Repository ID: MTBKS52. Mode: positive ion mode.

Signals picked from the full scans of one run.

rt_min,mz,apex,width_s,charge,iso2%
5.79,666.221,9.1e0,4,-,-
5.80,659.152,2.0e1,2,-,-
5.81,149.945,9.2e0,5,-,-
5.83,128.950,5.0e1,8,-,-
5.83,186.957,3.1e1,3,-,-
5.85,126.953,7.1e0,4,-,-
5.86,110.017,2.3e1,26,-,-
5.89,117.934,8.1e0,3,-,-
5.91,237.956,3.1e1,5,-,-
5.91,100.508,1.4e1,20,-,-
5.92,186.953,4.0e1,4,-,-
5.92,184.984,1.3e1,4,-,-
5.94,102.093,2.7e1,10,-,-
5.94,341.134,2.2e1,2,-,-
5.94,527.154,1.8e1,4,-,-
5.94,258.883,9.1e0,3,-,-
5.95,115.965,2.1e1,12,-,-
5.96,171.991,8.3e0,6,-,-
5.97,169.983,1.3e1,5,-,-
5.98,112.963,1.6e1,5,-,-
5.98,100.511,1.4e1,4,-,-
5.98,236.940,9.1e0,4,-,-
5.98,114.965,8.1e0,5,-,-
6.00,186.956,4.2e1,9,-,-
6.00,282.063,8.1e0,2,-,-
6.00,102.019,7.1e0,5,-,-
6.02,139.986,1.3e1,5,-,-
6.04,469.116,3.8e1,3,-,-
6.05,111.518,1.1e1,19,-,-
6.05,699.191,5.1e1,4,1,-
6.05,775.200,4.3e1,3,-,-
6.05,154.992,2.4e1,4,-,-
6.05,171.996,1.2e1,4,-,-
6.06,776.215,1.9e1,3,-,-
6.07,186.962,4.2e1,4,-,-
6.08,185.977,1.1e1,5,-,-
6.09,102.090,3.0e1,8,-,-
6.10,111.983,2.5e1,9,-,-
6.10,110.020,2.0e1,6,-,-
6.10,331.080,1.9e1,4,-,-
6.11,114.968,1.1e1,4,-,-
6.11,117.933,9.0e0,6,-,-
6.12,149.953,1.3e1,3,-,-
6.13,159.964,1.6e1,8,-,-
6.13,100.505,1.4e1,7,-,-
6.14,143.965,1.3e1,3,-,-
6.16,111.522,9.1e0,7,-,-
6.17,102.088,2.2e1,4,-,-
6.19,186.959,4.9e1,7,-,-
6.20,182.985,2.2e1,8,-,-
6.20,201.009,1.9e1,8,-,-
6.20,112.516,7.1e0,3,-,-
6.22,154.997,2.6e1,7,-,-
6.22,659.198,2.4e1,3,-,-
6.22,110.018,2.3e1,8,-,-
6.22,143.961,1.4e1,10,-,-
6.22,110.522,8.5e0,5,-,-
6.24,112.016,3.1e1,23,-,-
6.24,115.072,1.1e1,4,-,-
6.28,185.981,1.1e1,3,-,-
6.29,137.989,1.1e1,6,-,-
6.30,689.210,5.5e1,4,-,-
6.30,141.000,7.1e0,4,-,-
6.31,115.967,2.2e1,3,-,-
6.32,430.133,3.8e1,4,-,-
6.32,481.312,2.8e1,4,-,-
6.33,481.322,3.2e1,4,-,-
6.33,112.961,1.3e1,4,-,-
6.33,111.522,9.0e0,5,-,-
6.33,112.018,3.7e1,7,-,-
6.33,100.509,1.8e1,10,-,-
6.34,186.953,4.9e1,4,-,-
6.34,111.984,3.0e1,10,-,-
6.35,186.957,4.3e1,8,-,-
6.35,154.998,3.4e1,7,-,-
6.37,130.017,1.0e1,5,-,-
6.37,478.145,8.1e0,4,-,-
6.37,117.932,7.2e0,9,-,-
6.38,143.960,1.2e1,3,-,-
6.40,548.295,2.2e1,2,-,-
6.40,156.971,1.3e1,8,-,-
6.41,102.091,2.1e1,12,-,-
6.42,169.983,1.5e1,7,-,-
6.43,201.007,1.7e1,5,-,-
6.43,139.993,1.1e1,4,-,-
6.44,100.510,1.7e1,4,-,-
6.44,117.941,1.1e1,4,-,-
6.46,154.994,3.2e1,3,-,-
6.46,110.018,2.5e1,16,-,-
6.46,176.976,7.1e0,4,-,-
6.47,158.004,1.3e1,5,-,-
6.47,131.983,9.7e0,4,-,-
6.47,184.973,9.1e0,4,-,-
6.48,142.965,1.3e1,4,-,-
6.48,405.123,1.3e1,4,-,-
6.49,149.958,9.1e0,7,-,-
6.49,113.017,7.1e0,11,-,-
6.50,115.965,2.4e1,13,-,-
6.55,145.935,2.0e1,4,-,-
6.55,241.886,1.8e1,4,-,-
